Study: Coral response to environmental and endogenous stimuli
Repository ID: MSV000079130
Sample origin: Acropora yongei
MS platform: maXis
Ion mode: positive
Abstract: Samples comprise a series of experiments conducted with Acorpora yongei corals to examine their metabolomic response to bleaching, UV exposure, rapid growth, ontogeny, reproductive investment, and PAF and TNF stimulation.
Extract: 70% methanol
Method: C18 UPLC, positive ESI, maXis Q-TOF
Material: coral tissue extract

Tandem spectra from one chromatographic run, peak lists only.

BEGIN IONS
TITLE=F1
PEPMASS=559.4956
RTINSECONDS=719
226.951 100
298.909 58
216.923 53
200.956 45
218.921 37
556.830 32
129.985 30
177.961 29
357.157 24
159.970 23
217.121 22
243.945 22
135.006 22
330.887 22
336.924 22
356.353 22
517.465 22
148.938 21
297.095 21
227.953 20
289.921 20
430.329 20
524.355 19
158.961 19
490.843 19
207.961 18
352.898 17
201.964 16
411.330 16
358.143 15
553.983 13
412.849 12
434.878 11
373.879 11
END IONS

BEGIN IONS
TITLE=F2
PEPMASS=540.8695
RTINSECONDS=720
200.953 100
129.989 25
158.965 24
201.958 18
226.951 17
135.007 16
283.287 15
181.081 12
134.018 11
457.365 11
202.995 10
268.969 10
336.928 10
270.973 9
326.885 9
197.084 9
265.957 8
172.095 8
201.099 7
497.271 7
387.241 7
399.358 7
130.983 7
437.201 7
284.286 7
383.210 6
282.280 6
337.926 6
516.845 6
539.211 6
404.917 4
END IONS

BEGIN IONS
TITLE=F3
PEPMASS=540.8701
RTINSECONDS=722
200.953 100
226.952 46
132.986 26
158.966 25
283.303 23
129.992 20
135.005 19
215.987 18
273.183 18
270.981 18
197.979 17
539.178 17
265.952 16
189.010 15
266.111 15
202.989 15
179.102 13
209.076 13
352.184 13
198.999 12
232.935 12
538.596 11
243.957 11
202.957 11
240.019 11
336.928 10
268.939 10
206.129 9
269.991 9
221.977 9
177.083 8
538.379 6
201.170 5
END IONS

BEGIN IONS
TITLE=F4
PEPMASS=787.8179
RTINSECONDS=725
226.952 100
379.919 41
430.909 36
243.946 29
378.916 24
514.888 23
648.564 22
448.904 22
242.919 21
311.925 21
625.895 21
200.949 20
718.590 19
446.912 18
294.939 17
310.914 17
337.194 17
727.635 17
674.181 16
362.923 16
353.900 16
431.183 16
447.893 15
480.850 15
634.864 15
336.934 15
337.161 14
574.837 14
649.601 14
588.545 14
201.949 13
339.042 13
736.979 13
516.735 13
311.894 13
608.872 13
END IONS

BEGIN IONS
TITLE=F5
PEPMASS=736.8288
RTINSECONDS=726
226.954 100
362.927 45
566.885 34
430.917 24
294.943 19
598.866 15
566.958 15
665.294 15
709.854 15
270.990 15
243.948 15
335.181 14
450.214 14
601.181 14
227.957 13
361.167 13
425.217 13
693.224 13
336.930 13
328.856 13
603.418 13
702.875 13
90.975 12
125.137 12
523.062 12
561.094 12
462.902 12
308.946 12
129.992 11
353.268 11
465.325 11
268.943 11
337.868 11
498.895 11
516.904 11
328.914 11
END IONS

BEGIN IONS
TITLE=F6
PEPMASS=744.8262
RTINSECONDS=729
472.901 100
404.917 51
226.953 50
540.889 49
336.931 28
200.952 26
270.974 26
430.915 26
474.943 24
687.465 20
242.923 19
401.978 19
382.297 19
542.946 16
269.994 15
354.087 15
480.846 15
541.903 15
401.945 15
413.252 15
541.870 14
218.919 14
354.031 14
473.905 14
488.988 14
507.871 14
129.989 14
158.965 14
381.307 14
720.833 14
227.947 13
362.918 13
584.877 13
340.040 13
447.868 13
603.422 13
END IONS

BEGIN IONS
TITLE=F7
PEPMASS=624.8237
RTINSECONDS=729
226.954 100
200.951 33
216.924 25
158.965 25
223.096 22
366.926 21
352.914 19
372.890 18
218.925 17
244.978 17
621.531 17
404.920 16
231.933 15
364.259 15
456.866 15
286.906 14
341.302 14
294.942 14
340.928 14
90.971 13
193.081 13
381.287 13
236.095 13
295.125 12
298.925 12
422.891 12
129.982 12
259.147 12
430.919 12
621.422 12
239.967 12
242.926 12
336.927 12
622.435 12
187.031 11
463.235 11
END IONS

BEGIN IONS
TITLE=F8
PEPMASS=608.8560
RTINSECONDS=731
200.952 100
226.954 19
270.977 16
294.930 16
336.931 11
129.982 11
243.939 11
130.989 9
379.936 9
265.965 9
401.933 9
475.179 9
242.941 9
404.931 9
201.958 8
441.320 8
606.439 8
162.941 8
593.372 8
324.166 8
446.898 8
606.408 8
272.915 8
250.166 7
383.209 7
158.969 7
235.178 7
255.123 7
435.163 7
240.969 7
239.091 6
137.060 6
362.918 6
135.003 6
408.902 6
310.917 6
END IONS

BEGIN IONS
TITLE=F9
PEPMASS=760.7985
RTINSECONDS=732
226.952 100
430.913 30
352.903 27
362.924 21
420.887 20
158.964 19
216.925 18
150.130 16
336.914 16
540.893 16
431.914 15
488.877 15
159.967 14
218.924 14
744.832 14
533.378 13
435.885 13
286.904 12
502.876 12
514.885 12
227.961 12
421.877 12
270.976 12
200.953 11
277.110 11
294.939 11
610.918 11
488.961 11
758.637 11
354.892 11
489.454 11
561.449 11
676.862 11
336.945 11
349.190 11
100.959 10
END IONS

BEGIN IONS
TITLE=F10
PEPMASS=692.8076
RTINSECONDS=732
226.949 100
216.923 30
158.967 28
218.917 18
362.928 15
200.948 14
227.954 12
653.582 11
420.885 11
212.152 10
284.910 10
336.928 10
298.914 9
353.918 9
160.963 9
294.941 9
136.046 9
421.052 8
243.941 8
393.290 8
430.922 8
492.753 8
352.901 8
421.901 8
311.937 8
217.927 7
252.981 7
498.903 7
379.908 7
511.806 7
349.260 7
456.870 7
690.299 7
690.587 7
559.466 7
312.185 6
END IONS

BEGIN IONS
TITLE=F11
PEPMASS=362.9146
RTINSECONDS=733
158.965 100
226.952 36
90.977 19
230.065 18
361.263 11
240.052 10
295.131 10
232.060 9
232.087 8
228.957 8
228.903 7
229.044 7
233.068 7
249.191 7
242.052 6
161.845 5
END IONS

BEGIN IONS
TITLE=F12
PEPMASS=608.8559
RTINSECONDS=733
200.954 100
226.954 29
336.924 28
135.004 17
605.397 14
265.977 13
230.928 11
350.217 11
132.985 10
197.974 10
362.922 10
257.931 10
269.935 10
129.989 9
310.913 9
270.983 9
305.178 9
379.908 9
446.894 9
378.906 8
541.448 8
172.962 8
319.158 8
201.960 8
208.144 8
510.798 8
381.287 7
337.106 7
472.904 7
311.296 6
432.920 6
243.950 6
272.084 6
202.059 5
268.942 5
294.936 5
END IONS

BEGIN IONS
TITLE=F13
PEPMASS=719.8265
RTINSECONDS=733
226.953 100
310.922 38
404.909 32
430.918 29
242.922 27
243.944 26
265.962 26
294.942 23
462.874 21
335.930 21
336.926 21
284.920 19
432.936 18
447.905 18
449.873 18
333.941 17
378.938 17
362.931 17
401.925 17
216.923 16
244.971 16
270.972 16
378.904 16
649.561 16
200.946 15
381.084 15
430.951 15
158.968 14
511.932 14
540.893 14
648.590 14
297.087 14
366.301 13
308.913 13
337.921 13
472.900 13
END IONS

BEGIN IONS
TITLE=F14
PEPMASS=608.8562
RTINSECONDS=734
336.925 100
200.954 86
226.953 64
404.920 37
430.917 29
294.930 22
362.929 21
158.964 20
447.888 20
481.312 19
379.920 19
606.426 18
201.949 18
541.434 17
276.931 17
413.264 16
296.991 16
442.308 16
334.946 16
339.027 15
366.911 15
401.939 15
132.988 15
270.979 15
517.857 15
446.924 14
363.932 14
524.850 14
441.166 14
472.818 14
291.172 13
265.963 13
378.912 13
515.880 13
311.138 12
472.920 12
END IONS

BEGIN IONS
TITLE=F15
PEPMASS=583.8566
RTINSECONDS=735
226.951 100
243.940 41
242.932 24
227.958 23
106.953 22
174.940 20
381.291 20
547.951 20
247.088 19
404.920 19
200.956 18
294.948 18
315.104 17
190.921 17
352.893 16
158.967 15
202.986 15
481.832 15
379.815 14
325.073 14
326.902 13
374.933 13
161.019 12
251.165 12
431.257 12
581.257 12
336.938 11
176.065 9
310.963 7
258.910 6
424.871 6
309.981 6
END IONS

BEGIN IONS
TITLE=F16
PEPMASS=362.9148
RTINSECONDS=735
158.964 100
226.955 21
90.977 20
158.987 19
122.103 18
159.966 17
219.115 17
150.120 17
361.237 17
204.025 15
230.057 15
232.063 14
233.074 13
304.167 13
251.209 12
262.999 12
276.163 11
242.042 9
214.049 9
295.141 8
END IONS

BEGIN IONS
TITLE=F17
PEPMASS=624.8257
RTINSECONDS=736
226.949 100
216.922 50
218.920 25
200.951 23
405.933 15
158.965 14
268.952 14
294.942 14
404.923 14
217.939 13
252.918 13
129.991 12
135.003 12
421.852 12
148.967 11
284.917 11
340.353 11
227.958 11
315.100 11
301.186 10
554.281 10
270.982 10
307.226 10
362.935 9
408.874 9
303.214 9
341.288 9
600.710 9
320.956 9
313.188 8
310.903 8
234.111 8
352.881 8
437.204 8
420.884 7
219.110 7
END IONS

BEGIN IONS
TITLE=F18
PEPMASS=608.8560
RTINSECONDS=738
200.953 100
336.928 17
267.963 16
268.958 16
294.937 15
226.955 13
606.380 9
132.980 9
205.120 9
362.925 9
201.956 8
255.224 8
242.928 8
270.988 8
227.949 8
127.033 8
606.895 8
265.968 7
268.931 7
459.211 7
488.849 7
123.041 7
221.081 7
339.173 7
541.419 7
135.004 7
216.926 7
329.970 7
247.124 6
377.282 6
159.964 6
232.897 6
553.441 6
426.857 6
283.266 6
437.061 6
END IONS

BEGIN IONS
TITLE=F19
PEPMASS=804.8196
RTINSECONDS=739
226.950 100
362.924 44
430.910 37
158.966 35
634.872 26
498.901 20
407.132 19
465.188 19
295.948 18
294.943 17
200.953 17
249.165 17
531.347 17
122.034 16
472.882 16
265.966 16
583.522 16
409.175 16
651.868 16
439.169 15
801.801 15
335.229 15
559.309 15
159.968 14
469.911 14
420.883 14
530.839 14
242.931 13
257.997 13
449.911 13
621.429 13
639.891 13
336.918 13
394.882 13
208.943 12
506.873 12
END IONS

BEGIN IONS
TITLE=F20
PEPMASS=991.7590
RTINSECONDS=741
226.955 100
430.919 42
265.961 30
158.966 28
294.937 26
498.886 26
362.931 24
446.881 21
447.912 20
251.891 18
583.893 18
134.994 17
261.215 17
378.899 17
787.846 17
515.871 17
420.889 16
582.884 16
227.956 16
309.029 16
378.932 15
566.880 15
648.085 15
216.924 14
974.924 14
228.956 14
270.966 14
610.949 14
336.916 14
599.892 14
338.969 13
379.924 13
500.982 13
608.889 13
922.705 13
891.775 13
END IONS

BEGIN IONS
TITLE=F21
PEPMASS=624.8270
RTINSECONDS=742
226.952 100
200.949 52
216.924 49
352.900 35
158.963 24
337.918 21
385.205 19
336.928 18
353.039 17
218.921 16
227.956 16
284.998 15
404.920 15
226.989 15
293.135 15
544.867 15
354.903 14
150.934 14
421.109 14
433.894 14
405.906 14
436.909 14
304.977 13
326.909 13
473.377 13
129.989 13
284.940 13
406.961 13
197.922 12
217.929 12
308.186 12
622.411 11
235.129 11
243.943 11
281.938 11
454.258 11
END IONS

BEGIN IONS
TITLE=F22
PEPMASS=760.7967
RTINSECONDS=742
226.952 100
420.883 69
216.925 39
362.919 31
353.929 23
226.994 23
158.959 21
404.932 21
625.536 20
406.947 20
294.932 19
270.970 19
163.111 19
354.894 19
635.360 19
758.019 19
333.931 18
336.922 17
265.958 17
522.606 17
548.832 17
757.597 16
284.920 16
323.045 16
243.022 16
533.375 16
472.901 15
364.935 15
430.913 15
610.840 15
758.709 15
218.923 15
418.931 15
498.900 15
217.930 14
489.868 14
END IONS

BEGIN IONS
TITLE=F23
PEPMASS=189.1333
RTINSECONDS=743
134.096 100
149.118 39
159.093 26
135.101 22
172.110 15
91.054 13
132.083 12
146.091 12
174.129 12
150.121 11
173.117 11
160.096 10
160.113 10
166.081 10
171.096 10
158.105 9
148.109 9
175.121 9
106.905 9
174.108 9
106.066 9
149.159 9
162.112 9
145.089 8
149.008 8
150.948 7
144.077 7
135.932 4
END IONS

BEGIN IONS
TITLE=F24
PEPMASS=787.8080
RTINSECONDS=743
226.953 100
362.928 39
430.911 25
175.031 22
200.956 21
265.964 21
399.126 21
446.903 21
243.954 20
415.205 20
443.896 20
608.909 20
158.964 20
431.919 19
721.020 19
380.953 19
465.233 19
498.914 19
90.975 18
404.912 18
294.945 18
336.922 18
650.443 18
198.951 17
58.897 17
378.912 17
488.883 17
414.949 16
568.897 16
242.929 16
647.493 16
784.743 16
445.970 16
677.493 16
784.665 15
106.951 15
END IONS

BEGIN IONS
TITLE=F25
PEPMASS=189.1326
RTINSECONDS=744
134.097 100
149.119 61
91.055 27
150.123 21
135.099 20
144.081 20
148.113 19
171.099 18
159.089 18
175.116 17
158.100 16
172.111 16
174.114 16
106.064 16
103.957 16
145.075 16
119.074 14
173.078 14
160.129 13
174.133 13
160.111 10
132.060 9
END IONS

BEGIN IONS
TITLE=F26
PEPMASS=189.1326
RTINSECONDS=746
134.097 100
149.119 26
91.049 13
116.057 13
117.073 12
115.056 12
174.121 11
132.085 10
136.109 10
175.081 10
118.967 10
150.121 9
175.116 9
159.100 8
175.147 8
106.904 7
148.113 7
107.078 6
117.050 6
160.978 5
136.088 4
END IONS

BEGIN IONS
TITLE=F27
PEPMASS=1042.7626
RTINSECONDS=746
430.916 100
226.953 93
566.891 50
362.924 46
702.865 44
634.873 35
771.860 28
158.965 27
498.903 25
635.894 22
265.955 21
294.939 19
295.933 18
838.829 17
242.927 17
906.837 16
554.972 15
352.897 15
981.761 15
705.882 14
770.850 14
843.280 14
499.946 13
613.604 13
976.803 13
735.106 13
794.295 13
232.895 12
702.112 12
772.516 12
827.326 12
608.868 12
885.252 12
567.869 12
218.928 11
477.144 11
END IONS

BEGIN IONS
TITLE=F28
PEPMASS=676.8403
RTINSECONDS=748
336.928 100
226.954 47
404.913 39
540.896 38
472.895 36
270.979 28
200.955 25
265.963 21
315.305 15
430.921 14
405.916 14
135.006 14
406.960 13
337.987 13
401.930 12
106.955 12
570.874 12
473.925 11
566.884 11
382.294 11
276.938 11
339.676 11
539.307 11
674.572 11
402.940 10
673.422 10
321.163 10
179.102 10
266.175 10
339.163 9
404.992 9
582.876 9
336.686 9
232.892 9
469.924 9
268.952 9
END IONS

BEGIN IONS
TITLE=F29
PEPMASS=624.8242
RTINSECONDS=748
216.923 100
158.965 78
200.953 64
226.953 63
367.205 20
336.925 19
285.004 18
218.925 17
201.961 16
353.901 16
430.916 16
266.975 15
265.962 15
357.973 15
270.976 15
621.417 15
365.152 14
135.006 14
434.906 14
362.942 13
284.913 13
352.889 13
404.900 12
265.154 12
606.603 12
487.401 12
204.207 11
606.794 11
524.878 10
592.845 10
376.144 10
621.546 9
421.175 8
367.147 7
502.864 7
352.938 7
END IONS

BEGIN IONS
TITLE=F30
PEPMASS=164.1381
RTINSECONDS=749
135.104 100
134.098 53
149.119 45
120.081 26
136.106 21
148.111 16
121.088 13
150.123 10
107.074 9
106.066 8
119.074 7
147.083 6
93.074 6
137.116 6
143.934 6
105.055 5
132.085 5
130.062 5
120.051 5
103.052 5
123.099 5
108.073 5
134.966 4
122.021 4
45.924 4
END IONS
